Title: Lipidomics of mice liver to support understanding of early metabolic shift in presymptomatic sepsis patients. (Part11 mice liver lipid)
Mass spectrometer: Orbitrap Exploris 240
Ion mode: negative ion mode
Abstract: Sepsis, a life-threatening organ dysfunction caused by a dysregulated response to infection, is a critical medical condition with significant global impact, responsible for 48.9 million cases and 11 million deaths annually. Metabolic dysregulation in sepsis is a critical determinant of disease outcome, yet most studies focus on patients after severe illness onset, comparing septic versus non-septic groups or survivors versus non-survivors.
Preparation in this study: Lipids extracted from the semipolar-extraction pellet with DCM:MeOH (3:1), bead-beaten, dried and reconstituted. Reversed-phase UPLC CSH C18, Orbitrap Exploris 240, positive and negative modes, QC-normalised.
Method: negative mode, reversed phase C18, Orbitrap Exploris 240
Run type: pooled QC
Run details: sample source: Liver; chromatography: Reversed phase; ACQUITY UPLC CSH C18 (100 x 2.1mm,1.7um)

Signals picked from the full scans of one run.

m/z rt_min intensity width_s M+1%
371.065 5.40 1.5e5 7 31
842.127 5.41 5.8e5 7 74
812.041 5.41 4.3e5 7 62
849.111 5.41 2.1e5 5 78
1438.299 5.41 1.9e5 5 126
322.887 5.41 1.6e5 21 -
874.051 5.43 1.9e5 5 -
1014.122 5.43 1.5e5 6 34
832.513 5.44 1.7e5 8 -
820.068 5.44 1.7e5 9 -
1055.462 5.50 1.9e5 6 79
734.477 5.50 1.5e5 5 -
925.505 5.51 5.9e5 6 50
987.476 5.51 3.2e5 5 47
993.493 5.51 2.1e5 5 61
939.043 5.51 1.8e5 5 94
938.043 5.51 1.7e5 7 -
201.071 5.51 1.6e5 7 -
888.061 5.52 1.5e6 6 78
789.144 5.52 1.1e6 6 68
815.137 5.52 4.7e5 5 -
798.528 5.52 3.8e5 6 43
802.122 5.52 3.4e5 5 -
903.115 5.52 3.2e5 5 64
928.015 5.52 3.1e5 5 60
902.114 5.52 2.7e5 7 -
653.089 5.52 1.6e5 5 -
904.031 5.52 1.6e5 5 -
833.035 5.53 1.2e6 6 70
831.113 5.53 7.4e5 5 68
816.140 5.53 4.0e5 5 74
909.090 5.53 3.8e5 6 74
811.127 5.53 3.3e5 6 68
894.084 5.53 2.9e5 11 67
671.099 5.53 2.8e5 6 60
876.037 5.53 2.7e5 5 62
843.066 5.53 2.2e5 5 67
893.008 5.53 2.2e5 5 39
927.094 5.53 2.1e5 5 53
654.089 5.53 1.5e5 4 61
868.003 5.55 1.3e6 6 75
901.037 5.55 2.3e5 6 81
884.031 5.55 2.1e5 3 -
891.009 5.55 1.8e5 6 57
736.492 5.59 8.4e5 7 42
205.840 5.60 1.6e5 26 -
1020.019 5.61 3.1e5 8 77
885.196 5.61 2.0e5 6 90
1023.179 5.61 1.6e5 5 82
341.049 5.62 4.1e5 38 -
1028.049 5.63 8.8e5 7 85
983.050 5.63 5.9e5 5 82
1055.130 5.63 4.4e5 6 75
755.133 5.63 3.3e5 7 62
1004.518 5.63 2.6e5 8 57
1018.020 5.63 2.3e5 9 91
1029.127 5.63 1.6e5 6 -
929.132 5.64 8.2e5 7 90
942.548 5.64 5.4e5 7 50
1010.534 5.64 1.5e5 6 50
1027.133 5.64 1.4e5 7 77
931.130 5.66 9.7e5 7 63
1038.078 5.66 7.5e5 6 76
806.100 5.66 7.1e5 5 46
965.157 5.66 2.1e5 6 86
821.113 5.66 1.8e5 5 -
864.531 5.66 1.7e5 5 56
1059.117 5.66 1.6e5 5 77
210.950 5.67 1.1e6 38 -
849.112 5.67 4.4e5 6 -
850.112 5.67 3.9e5 5 79
951.521 5.67 3.1e5 7 51
252.997 5.67 1.8e5 22 -
1072.505 5.67 1.6e5 6 63
256.955 5.68 1.2e6 39 -
493.242 5.68 7.2e5 18 25
299.002 5.68 5.8e5 30 -
346.018 5.68 2.9e5 16 -
823.115 5.68 1.6e5 5 39
228.960 5.68 1.6e5 13 -
822.117 5.68 1.6e5 6 -
782.497 5.69 1.2e6 7 57
219.845 5.69 4.1e5 26 -
221.842 5.69 2.1e5 30 -
207.837 5.69 2.0e5 19 -
1013.491 5.69 1.9e5 6 51
955.125 5.70 3.3e5 9 -
793.136 5.70 1.4e5 4 -
840.009 5.71 4.9e5 7 -
878.032 5.71 4.7e5 6 64
858.069 5.71 4.7e5 4 -
810.508 5.71 2.8e5 7 54
806.136 5.71 2.7e5 4 -
249.978 5.71 2.6e5 4 -
783.112 5.71 2.2e5 5 -
828.480 5.71 2.1e5 6 54
860.062 5.71 1.7e5 3 -
890.450 5.71 1.5e5 7 -
789.144 5.72 1.3e6 5 70
857.131 5.72 1.1e6 6 76
